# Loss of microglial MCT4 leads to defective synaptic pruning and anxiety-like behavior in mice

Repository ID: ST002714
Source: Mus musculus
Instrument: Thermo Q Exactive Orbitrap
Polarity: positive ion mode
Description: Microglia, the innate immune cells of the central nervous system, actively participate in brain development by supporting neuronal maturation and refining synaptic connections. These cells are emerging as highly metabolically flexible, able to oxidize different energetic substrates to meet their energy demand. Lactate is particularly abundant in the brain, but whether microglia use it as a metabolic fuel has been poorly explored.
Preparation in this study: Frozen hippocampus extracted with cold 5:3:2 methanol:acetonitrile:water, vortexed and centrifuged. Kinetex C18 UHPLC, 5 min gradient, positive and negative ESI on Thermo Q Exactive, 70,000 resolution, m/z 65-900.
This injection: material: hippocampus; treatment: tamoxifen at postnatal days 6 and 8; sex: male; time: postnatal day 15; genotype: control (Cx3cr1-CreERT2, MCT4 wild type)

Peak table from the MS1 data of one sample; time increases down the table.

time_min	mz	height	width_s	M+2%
4.06	193.974	1.5e5	12	-
4.06	113.518	1.3e5	3	-
4.06	196.039	1.2e5	6	-
4.06	161.050	9.7e4	6	-
4.06	201.992	9.3e4	15	-
4.06	183.982	8.3e4	3	-
4.06	112.956	7.1e4	18	-
4.06	313.947	6.7e4	3	-
4.06	242.983	6.5e4	14	-
4.06	110.116	5.6e4	4	-
4.07	155.003	9.3e4	8	-
4.07	325.921	7.3e4	3	-
4.07	291.998	6.1e4	4	-
4.07	166.983	5.9e4	4	-
4.07	188.979	4.8e4	3	-
4.08	98.509	7.8e4	2	-
4.08	132.004	5.6e4	3	-
4.08	112.520	2.1e5	2	-
4.08	168.484	2.0e5	8	-
4.08	221.994	7.9e4	7	-
4.08	126.006	7.6e4	5	-
4.08	124.041	6.1e4	2	-
4.09	82.022	3.2e5	4	-
4.09	110.037	4.7e4	3	-
4.09	125.096	4.0e4	2	-
4.10	113.007	6.8e4	2	-
4.10	144.102	6.1e4	3	-
4.10	211.968	5.8e4	13	-
4.10	129.951	5.5e4	16	-
4.10	158.992	4.8e4	6	-
4.10	245.994	4.1e4	2	-
4.11	96.961	2.8e5	1	-
4.11	127.967	2.4e5	14	-
4.11	94.546	1.9e5	4	-
4.11	364.065	1.0e5	9	-
4.11	200.985	7.5e4	10	-
4.11	129.954	5.4e4	16	-
4.11	115.964	3.5e5	3	-
4.11	211.004	1.0e5	9	-
4.11	172.996	9.4e4	9	-
4.11	126.537	8.6e4	11	-
4.11	126.990	8.5e4	4	-
4.11	167.006	6.6e4	10	-
4.11	176.499	5.9e4	6	-
4.11	187.004	5.4e4	13	-
4.11	191.968	5.3e4	2	-
4.11	173.960	4.0e4	5	-
4.12	110.526	5.4e4	3	-
4.12	110.016	6.0e5	1	-
4.12	112.520	2.2e5	2	-
4.12	123.551	6.0e4	4	-
4.12	77.043	4.8e4	3	-
4.12	106.992	4.1e4	3	-
4.13	113.036	1.9e5	7	-
4.13	103.956	8.4e4	12	-
4.13	156.976	7.3e4	2	-
4.13	164.136	5.4e4	8	-
4.13	100.051	4.7e4	6	-
4.14	88.509	6.0e5	5	-
4.14	138.496	4.3e5	13	-
4.14	162.998	2.6e5	17	-
4.14	112.520	2.5e5	5	-
4.14	72.937	2.5e5	5	-
4.14	170.981	1.2e5	15	-
4.14	191.978	7.4e4	11	-
4.14	236.957	6.5e4	13	-
4.14	190.004	5.3e4	2	-
4.14	166.983	4.7e4	2	-
4.14	170.978	4.3e4	2	-
4.14	87.044	4.0e4	3	-
4.14	299.913	1.6e5	12	-
4.15	110.017	4.9e5	6	-
4.15	214.004	3.3e5	14	-
4.15	154.985	3.3e5	3	-
4.15	96.961	2.9e5	5	-
4.15	156.966	2.7e5	29	-
4.15	189.980	1.5e5	9	-
4.15	94.546	1.5e5	7	-
4.15	159.965	1.4e5	8	-
4.15	232.961	9.9e4	17	-
4.15	187.960	9.6e4	12	-
4.15	183.982	6.5e4	6	-
4.15	70.065	6.1e4	3	-
4.15	279.954	5.8e4	9	-
4.15	173.957	5.5e4	8	-
4.15	160.966	4.2e4	3	-
4.15	201.972	4.1e4	4	-
4.15	277.965	2.9e5	13	-
4.15	138.991	1.6e5	14	-
4.15	204.967	1.2e5	30	-
4.15	182.993	1.1e5	12	-
4.15	260.924	1.0e5	15	-
4.15	115.017	5.1e4	4	-
4.15	404.816	4.7e4	3	-
4.15	131.011	4.6e4	11	-
4.16	302.896	4.9e4	3	-
4.16	115.964	3.5e5	2	-
4.16	230.962	5.4e4	4	-
4.17	190.993	2.4e5	15	-
4.17	184.961	1.4e5	17	-
4.17	124.041	6.7e4	5	-
4.17	215.984	6.1e4	10	-
4.17	194.975	5.0e4	4	-
4.17	258.983	4.8e4	3	-
4.17	100.112	4.4e4	3	-
4.18	169.998	1.6e5	14	-
4.18	217.999	1.5e5	6	-
4.18	111.537	7.3e4	11	-
4.18	109.989	6.8e4	2	-
4.18	261.917	4.5e4	5	-
4.18	190.988	3.6e4	5	-
4.18	228.008	3.2e4	3	-
4.18	197.993	3.3e5	14	-
4.18	147.971	1.7e5	11	-
4.18	307.083	7.2e4	7	-
4.18	170.470	6.1e4	5	-
4.18	251.959	4.3e4	5	-
4.18	275.889	3.8e4	3	-
4.19	303.059	8.5e4	6	-
4.19	117.935	7.0e4	25	-
4.19	184.990	6.3e4	7	-
4.19	127.972	5.0e4	19	-
4.19	298.878	3.8e4	3	-
4.19	219.988	3.5e4	2	-
4.19	126.956	1.6e5	15	-
4.19	172.997	1.1e5	4	-
4.19	303.884	6.0e4	14	-
4.19	82.519	4.6e4	2	-
4.20	167.977	4.1e4	3	-
4.21	182.977	1.0e5	6	-
4.21	318.887	4.0e4	7	-
4.21	218.984	6.6e5	27	-
4.21	236.939	4.9e5	29	-
4.21	68.993	4.7e5	3	-
4.21	110.016	3.9e5	4	-
4.21	115.964	3.7e5	3	-
4.21	304.892	3.6e5	5	-
4.21	276.897	2.3e5	27	-
4.21	249.970	1.7e5	11	-
4.21	238.928	1.7e5	17	-
4.21	288.920	1.6e5	11	-
4.21	210.933	1.0e5	10	-
4.21	209.970	9.4e4	5	-
4.21	188.458	7.9e4	14	-
4.21	316.914	7.8e4	13	-
4.21	169.009	6.2e4	11	-
4.21	230.983	5.7e4	4	-
4.21	109.989	5.4e4	2	-
4.21	156.984	5.0e4	7	-
4.21	139.998	4.9e4	1	-
4.21	227.201	4.8e4	8	-
4.21	230.890	4.3e4	5	-
4.22	208.944	8.4e4	17	-
4.22	187.127	4.3e4	11	-
4.22	132.004	3.9e4	4	-
4.22	172.153	3.8e4	5	-
4.22	103.034	5.7e4	9	-
4.22	143.082	4.8e4	4	-
4.22	112.038	3.7e4	2	-
4.23	88.509	4.3e5	5	-
4.23	111.541	3.5e5	8	-
4.23	98.516	8.5e4	3	-
4.23	127.023	5.2e4	6	-
4.23	180.471	4.8e4	12	-
4.23	128.971	4.7e4	33	-
4.23	253.909	4.1e4	3	-
4.24	82.022	3.1e5	21	-
4.24	172.997	8.6e4	4	-
4.24	118.032	4.3e4	2	-
4.24	326.874	4.2e4	6	-
4.24	107.031	4.1e4	4	-
4.24	144.024	3.2e4	1	-
4.24	136.076	3.2e4	3	-
4.24	206.939	4.0e4	5	-
4.25	110.017	3.5e5	6	-
4.25	154.984	2.7e5	8	-
4.25	94.547	8.6e4	4	-
4.25	261.917	5.4e4	2	-
4.25	192.056	5.1e4	14	-
4.25	132.066	3.6e4	2	-
4.25	98.509	1.1e5	3	-
4.25	174.977	5.5e4	7	-
4.26	115.964	3.4e5	2	-
4.26	120.015	5.4e4	5	-
4.26	536.165	4.6e4	10	-
4.26	125.972	4.6e4	4	-
4.26	70.514	4.4e4	3	-
4.26	169.123	4.4e4	8	-
4.26	221.017	3.7e4	3	-
4.26	228.986	3.6e4	3	-
4.27	182.996	3.1e4	4	-
4.27	201.973	4.3e4	3	-
4.28	131.977	5.2e4	4	-
4.28	101.509	4.6e4	3	-
4.28	89.002	3.6e4	2	-
4.28	98.523	3.6e4	3	-
4.29	183.138	3.8e4	8	-
4.29	190.988	3.9e4	3	-
4.30	184.486	3.7e4	8	-
4.30	70.065	3.7e4	5	-
